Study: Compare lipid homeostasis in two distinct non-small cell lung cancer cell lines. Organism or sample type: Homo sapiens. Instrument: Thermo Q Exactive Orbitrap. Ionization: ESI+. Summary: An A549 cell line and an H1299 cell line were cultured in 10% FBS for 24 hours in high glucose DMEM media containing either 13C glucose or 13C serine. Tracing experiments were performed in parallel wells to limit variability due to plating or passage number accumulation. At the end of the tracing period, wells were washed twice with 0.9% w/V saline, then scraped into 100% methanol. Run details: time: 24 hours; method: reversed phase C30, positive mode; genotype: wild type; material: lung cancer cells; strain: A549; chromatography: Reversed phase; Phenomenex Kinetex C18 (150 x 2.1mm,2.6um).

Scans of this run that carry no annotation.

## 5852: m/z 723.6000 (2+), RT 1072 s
723.597 204
664.455 24
663.450 46
608.392 126
607.391 267
552.333 152
551.328 553
496.269 277
495.265 999
440.207 84
439.203 390
383.140 101
184.073 287
86.096 30
61.084 39
60.081 492
58.065 45
57.070 49

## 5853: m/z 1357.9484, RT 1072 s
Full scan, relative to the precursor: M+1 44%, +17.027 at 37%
1260.751 33
664.457 287
663.452 316
608.394 449
607.391 509
579.550 29
552.332 290
551.328 614
496.270 502
496.203 46
495.266 999
440.205 129
439.203 260
383.139 58
327.078 36
272.100 31

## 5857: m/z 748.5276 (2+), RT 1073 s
385.328 96
385.274 571
364.260 203
279.269 68
266.284 153
185.077 131
184.073 999
145.101 80
131.085 110
121.101 85
119.085 77
117.070 76
107.085 99
105.070 107
95.085 136
93.070 177
91.054 176
86.096 147
81.070 153
79.054 149
69.070 59
67.054 169

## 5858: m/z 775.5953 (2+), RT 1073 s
386.276 47
385.274 35
184.073 999
125.000 31
113.107 135
112.095 40
111.092 161
96.081 58
93.070 26
86.096 73
81.070 22
67.054 22

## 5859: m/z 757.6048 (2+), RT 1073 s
388.282 54
185.077 45
184.073 999
124.999 36
94.065 83
93.070 22
86.096 78
81.070 20
79.054 24
67.054 20

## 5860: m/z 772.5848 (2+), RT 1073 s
184.073 999
125.000 36
86.096 74

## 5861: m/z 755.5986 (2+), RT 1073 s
388.282 40
185.076 41
184.073 999
125.000 31
86.096 91

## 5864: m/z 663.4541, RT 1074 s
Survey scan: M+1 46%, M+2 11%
607.393 94
551.328 404
495.266 999
439.203 550
383.140 227
327.077 58
57.070 63

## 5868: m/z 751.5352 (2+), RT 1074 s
552.330 42
496.269 50
495.265 40
388.282 210
364.260 69
266.284 63
186.078 45
185.077 124
184.073 999
131.086 45
119.086 33
105.070 28
93.070 55
91.054 51
89.107 171
88.075 73
86.096 81
81.070 44
79.054 58
72.081 187
67.054 59
55.054 36

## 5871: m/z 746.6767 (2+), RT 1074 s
665.599 45
401.352 187
384.325 365
355.299 50
184.073 999
131.085 44
125.000 25
117.070 37
105.070 62
86.096 76

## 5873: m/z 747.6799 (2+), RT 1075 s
666.600 87
402.356 158
401.352 124
385.329 274
384.326 211
356.302 29
355.300 26
185.077 122
184.073 999
131.085 51
125.000 31
117.070 44
105.070 61
86.096 69

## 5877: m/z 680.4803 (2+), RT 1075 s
663.453 71
607.390 317
551.328 498
495.266 999
439.203 403
383.140 107
327.079 23
57.070 40

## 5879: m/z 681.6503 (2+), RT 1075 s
664.456 28
645.628 476
608.394 101
552.331 181
551.329 44
496.269 297
495.266 112
440.206 100
439.202 55
383.140 20
381.383 999
364.357 232
117.138 89
100.112 411

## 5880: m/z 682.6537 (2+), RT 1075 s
646.632 861
609.396 93
608.392 21
553.335 142
552.332 75
497.272 198
496.268 152
495.267 21
441.210 68
440.204 58
439.203 23
382.386 999
381.383 779
365.360 231
364.356 187
118.142 22
117.138 122
101.115 112
100.112 656
91.998 26
83.086 38

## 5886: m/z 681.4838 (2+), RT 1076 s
645.628 499
608.394 76
552.331 114
551.329 32
496.269 199
495.265 82
440.207 69
439.203 35
381.383 999
364.357 230
117.139 82
100.112 437
83.085 21

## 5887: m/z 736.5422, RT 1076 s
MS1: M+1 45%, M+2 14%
184.073 109
74.096 999

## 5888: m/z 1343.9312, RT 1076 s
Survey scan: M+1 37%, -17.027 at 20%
664.456 200
663.452 240
608.394 367
607.391 421
552.332 376
551.328 570
496.269 544
495.265 999
440.207 134
439.203 268
383.141 67

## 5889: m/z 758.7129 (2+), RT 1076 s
431.399 35
429.382 25
414.373 185
412.357 54
403.367 23
401.352 47
386.341 95
384.326 99
184.073 999
131.085 25
125.000 30
105.070 111
86.096 80
74.096 51
60.081 21

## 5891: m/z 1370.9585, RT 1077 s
663.453 423
607.391 682
551.328 672
495.265 999
439.203 230
383.142 48

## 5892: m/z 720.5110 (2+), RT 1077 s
551.329 21
495.266 43
184.073 530
86.096 34
58.065 999

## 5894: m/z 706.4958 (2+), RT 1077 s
663.450 63
607.391 275
551.328 457
495.265 999
439.203 394
439.143 28
383.140 68
327.077 29
185.076 37
184.073 341
91.992 24
86.096 32
57.070 35

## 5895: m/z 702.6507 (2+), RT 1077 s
666.602 135
402.356 488
401.352 400
385.329 999
384.326 827
375.335 95
368.302 42
367.299 48
358.310 341
356.302 163
355.299 151
187.148 54
184.073 44
173.132 43
145.101 101
132.088 79
131.085 280
122.097 64
118.073 44
117.070 196
106.073 64
105.070 433

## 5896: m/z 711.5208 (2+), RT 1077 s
666.459 229
648.649 299
610.400 434
609.396 285
570.542 241
554.337 513
553.334 601
498.274 841
497.272 999
496.269 456
442.211 196
441.209 375
440.207 155
384.401 198
384.141 78
383.399 199
382.387 210
381.384 207
184.073 378
105.070 68
100.112 336
57.070 84

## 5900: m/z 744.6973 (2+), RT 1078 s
667.611 83
603.527 77
414.373 60
403.367 253
401.352 408
400.359 202
399.336 49
386.341 999
384.325 761
382.309 51
367.298 52
355.300 98
185.077 43
184.073 493
145.101 48
131.085 144
122.096 85
117.070 99
105.070 533
95.085 46
60.081 163
59.060 42

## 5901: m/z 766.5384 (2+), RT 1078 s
625.518 52
341.305 44
184.073 999
125.000 38
95.085 33
86.096 94
71.085 21
60.081 24
57.070 23

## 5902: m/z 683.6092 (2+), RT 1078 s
647.635 878
645.625 43
401.353 290
386.340 79
384.325 999
383.390 561
382.387 880
381.384 383
367.299 42
366.363 163
365.361 227
364.357 86
355.299 156
145.101 72
131.085 215
118.142 38
117.138 110
117.070 184
105.070 358
101.115 201
100.112 620
95.085 44

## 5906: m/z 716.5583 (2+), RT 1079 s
403.367 97
401.352 111
386.341 345
384.326 223
372.325 21
355.301 34
184.073 999
131.085 45
125.000 31
122.096 23
117.070 31
105.070 191
86.096 66
60.081 23

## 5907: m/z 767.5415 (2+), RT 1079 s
626.521 53
342.307 23
341.305 37
185.077 102
184.073 999
125.000 49
95.086 27
86.096 87
60.081 23

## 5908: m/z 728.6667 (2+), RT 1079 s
757.369 35
665.593 80
647.631 54
403.369 35
401.352 416
386.341 208
384.325 999
382.387 32
382.307 45
367.299 59
355.298 77
201.165 46
184.073 393
159.116 40
145.101 80
143.085 53
131.086 161
122.096 41
117.070 167
105.070 341
95.085 42
83.085 34

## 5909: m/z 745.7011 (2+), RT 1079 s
668.616 81
604.528 315
404.369 117
403.367 90
402.356 276
401.353 354
400.356 78
387.345 465
386.341 340
385.329 438
384.325 487
356.301 93
355.300 76
184.073 999
131.085 113
117.069 61
106.073 93
105.070 467
95.085 85
86.096 109
81.070 81
60.081 130

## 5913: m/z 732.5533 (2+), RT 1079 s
669.622 115
665.596 78
405.374 102
404.370 195
403.363 201
402.355 184
401.352 310
388.348 447
387.345 729
386.338 546
385.329 455
384.325 561
355.299 92
184.073 999
145.101 59
132.089 64
131.085 133
122.096 87
117.070 121
106.073 167
105.070 546
86.096 85

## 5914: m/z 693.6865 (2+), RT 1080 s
697.313 40
675.676 455
675.572 44
497.040 37
411.431 584
409.414 209
394.404 99
392.387 39
383.397 212
381.383 481
366.372 81
364.357 128
185.076 117
184.073 999
146.650 33
133.044 31
117.138 180
100.112 682
86.228 36
83.085 42
69.084 33
59.049 53

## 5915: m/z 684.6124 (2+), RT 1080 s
697.349 99
648.638 636
402.354 282
401.352 239
387.342 113
386.341 308
385.329 985
384.388 212
384.325 999
383.389 598
382.387 376
381.384 133
368.065 121
366.365 168
356.306 136
355.299 115
232.981 98
145.101 129
131.085 425
117.070 253
105.070 634
100.112 306

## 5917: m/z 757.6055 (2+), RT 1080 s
185.077 41
184.073 999
125.000 29
86.096 87
60.081 24

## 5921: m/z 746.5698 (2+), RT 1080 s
665.597 158
401.352 563
384.326 999
367.299 51
355.299 133
201.164 23
187.148 27
184.073 530
173.132 27
159.116 23
145.101 53
131.085 116
122.096 20
117.070 114
105.070 154
86.096 43

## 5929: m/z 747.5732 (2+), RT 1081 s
666.602 275
402.355 620
401.352 471
385.329 999
384.325 846
368.302 41
367.299 39
356.302 148
355.298 109
185.077 102
184.073 704
173.132 36
145.101 82
143.086 37
132.089 45
131.085 229
122.096 49
117.070 176
106.073 51
105.070 264
95.086 44
86.096 66

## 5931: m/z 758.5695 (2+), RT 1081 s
695.641 47
431.399 144
414.372 715
412.358 39
403.368 27
401.352 179
386.341 105
384.325 392
355.300 54
185.077 22
184.073 999
145.101 23
131.085 71
125.000 29
122.096 48
117.070 58
105.070 334
86.096 77
74.096 178
60.081 21

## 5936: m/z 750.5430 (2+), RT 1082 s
390.276 84
361.273 156
292.300 49
203.179 35
185.077 128
184.073 999
133.101 50
125.000 38
121.101 52
119.085 77
109.101 39
107.085 43
105.070 46
95.085 98
93.070 75
91.054 68
86.096 61
83.085 36
81.070 86
79.054 54
69.070 40
67.054 72

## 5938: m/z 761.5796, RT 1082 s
666.595 40
402.356 54
401.351 42
385.330 81
384.326 96
185.077 28
184.073 999
131.085 22
125.000 28
105.070 38
86.096 80
60.081 28

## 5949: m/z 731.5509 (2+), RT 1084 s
668.617 132
404.371 197
403.367 164
402.356 228
401.353 188
387.345 999
386.341 833
385.329 524
384.326 474
356.302 73
355.299 66
187.148 37
184.073 117
145.101 67
132.089 39
131.086 139
122.096 82
117.070 108
106.073 112
105.070 660
95.085 41
81.070 49

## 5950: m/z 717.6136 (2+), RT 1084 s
417.347 62
404.370 29
402.355 37
401.350 83
400.320 31
399.335 42
387.345 130
386.342 95
385.330 91
384.326 197
382.309 29
372.325 49
185.077 118
184.073 999
145.101 24
131.085 56
125.000 31
122.097 44
117.070 38
105.070 223
95.085 21
86.096 67

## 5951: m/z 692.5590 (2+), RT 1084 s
184.073 999
125.000 21
86.096 73

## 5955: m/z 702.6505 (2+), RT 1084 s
666.601 135
402.355 482
401.352 415
385.329 999
384.325 939
375.336 68
368.302 74
367.299 61
358.311 260
356.303 155
355.298 116
201.164 44
187.148 44
184.073 52
145.101 100
132.089 67
131.085 274
122.097 67
118.073 50
117.070 190
106.073 95
105.070 429

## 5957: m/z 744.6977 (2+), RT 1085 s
695.645 33
667.615 101
414.372 153
403.368 222
401.353 300
400.359 122
399.336 38
386.341 695
384.326 601
382.309 52
355.298 99
185.077 40
184.073 999
145.101 41
131.085 89
125.000 32
122.096 78
117.070 71
105.070 414
86.096 61
60.081 140
59.061 39

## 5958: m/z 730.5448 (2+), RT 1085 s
667.612 80
403.368 257
401.352 258
386.341 999
384.326 534
367.299 25
355.299 72
184.073 30
145.101 37
131.085 95
122.096 58
117.070 73
105.070 376
95.085 24

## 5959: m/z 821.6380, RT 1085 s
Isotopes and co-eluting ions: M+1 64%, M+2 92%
185.077 32
184.073 999
124.999 31
86.096 83

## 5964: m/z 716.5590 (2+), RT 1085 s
403.367 51
401.352 64
386.341 206
384.326 132
184.073 999
125.000 30
105.070 95
86.096 68
60.081 20

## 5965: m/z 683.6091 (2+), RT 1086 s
647.636 860
401.352 292
386.341 136
384.325 999
383.390 534
382.387 805
381.384 361
367.297 44
366.364 133
365.360 188
364.356 107
355.299 163
201.164 50
145.101 72
131.086 232
122.097 55
117.139 95
117.070 180
105.070 397
101.115 107
100.112 624
95.085 42

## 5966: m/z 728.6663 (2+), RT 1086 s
401.352 501
386.341 415
384.326 999
365.293 673
364.282 588
267.288 366
266.284 423
184.073 914
133.101 348
132.064 310
131.085 355
121.101 368
119.085 538
107.086 304
105.070 903
95.085 599
93.070 402
91.054 445
81.070 598
79.054 484
69.070 304
67.054 590

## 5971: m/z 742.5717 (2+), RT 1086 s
386.341 40
384.324 30
184.073 999
125.000 22
105.070 22
86.096 78
58.065 34

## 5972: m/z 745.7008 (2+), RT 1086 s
668.617 37
415.376 101
414.373 63
404.368 41
403.367 54
402.355 98
401.356 132
400.352 26
387.344 144
386.342 176
385.328 159
384.325 245
355.298 38
185.077 67
184.073 999
131.085 67
122.096 25
117.070 50
106.073 39
105.070 245
86.096 53
60.081 67

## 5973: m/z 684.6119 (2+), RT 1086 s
648.637 530
402.354 328
401.352 270
386.342 206
385.328 999
384.392 261
384.325 922
383.391 384
382.387 463
366.365 120
359.028 378
356.304 154
355.298 119
239.095 109
167.055 138
145.101 166
131.086 269
117.070 263
105.070 699
101.116 195
100.112 383
91.057 248

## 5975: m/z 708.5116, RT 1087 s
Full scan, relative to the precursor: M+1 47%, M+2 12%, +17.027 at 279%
663.453 94
607.391 337
551.328 518
495.266 999
439.203 346
439.143 22
383.140 86
184.073 35
57.070 38

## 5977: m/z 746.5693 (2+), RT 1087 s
665.597 168
401.352 545
384.326 999
367.299 47
355.299 147
215.179 23
201.164 26
187.148 21
184.073 401
173.132 26
159.117 22
145.101 46
131.085 142
122.096 34
117.070 98
105.070 184
86.096 28

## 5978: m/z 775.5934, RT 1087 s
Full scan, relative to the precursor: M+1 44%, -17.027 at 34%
184.073 999
125.000 32
111.092 22
86.096 75
74.096 30
60.081 21

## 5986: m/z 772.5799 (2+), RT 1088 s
414.373 82
401.352 22
384.326 43
185.077 46
184.073 999
125.000 37
105.070 39
86.096 72
60.081 32

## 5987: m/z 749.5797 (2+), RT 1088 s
403.358 26
402.356 26
387.338 23
386.331 44
385.328 69
184.073 999
125.000 34
86.096 70

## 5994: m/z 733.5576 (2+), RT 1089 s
592.526 106
403.361 99
402.355 198
401.353 105
388.346 209
387.343 207
386.334 195
385.328 372
384.326 266
370.281 105
364.283 278
272.304 105
185.077 110
184.073 999
131.085 91
119.085 140
107.085 107
105.070 333
95.085 133
91.054 95
81.070 108
67.054 122

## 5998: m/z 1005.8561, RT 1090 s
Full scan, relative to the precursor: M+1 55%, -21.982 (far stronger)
1005.855 999
705.589 935

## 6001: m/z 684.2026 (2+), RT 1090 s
647.635 496
429.087 205
401.354 298
385.327 355
384.325 999
383.390 564
382.386 653
381.384 245
365.359 181
359.028 885
355.069 323
299.061 182
285.009 201
239.095 422
225.043 303
167.055 310
131.085 326
117.070 188
105.070 493
100.112 453
91.057 587
73.047 268

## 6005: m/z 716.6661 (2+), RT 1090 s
667.618 33
482.960 21
417.380 30
416.377 55
415.375 50
403.366 143
401.353 164
386.341 540
385.330 37
384.326 384
372.325 31
358.309 47
355.299 52
184.073 999
145.101 37
131.086 66
125.000 25
122.096 60
117.070 48
106.073 40
105.070 291
86.096 87

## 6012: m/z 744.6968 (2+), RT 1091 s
667.610 26
431.398 49
414.372 191
403.370 76
401.352 159
400.356 42
399.336 31
386.341 317
384.325 374
355.299 45
185.076 27
184.073 999
145.101 25
131.085 44
124.999 27
122.096 28
117.070 47
105.070 246
86.096 87
60.081 60

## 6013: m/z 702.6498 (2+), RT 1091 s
666.599 105
402.356 406
401.352 352
385.329 999
384.325 796
375.337 57
368.301 51
358.310 236
356.302 141
355.299 130
201.163 41
173.132 44
145.101 94
143.085 53
132.089 67
131.085 259
122.096 62
118.073 42
117.070 231
106.073 63
105.070 407
95.085 41
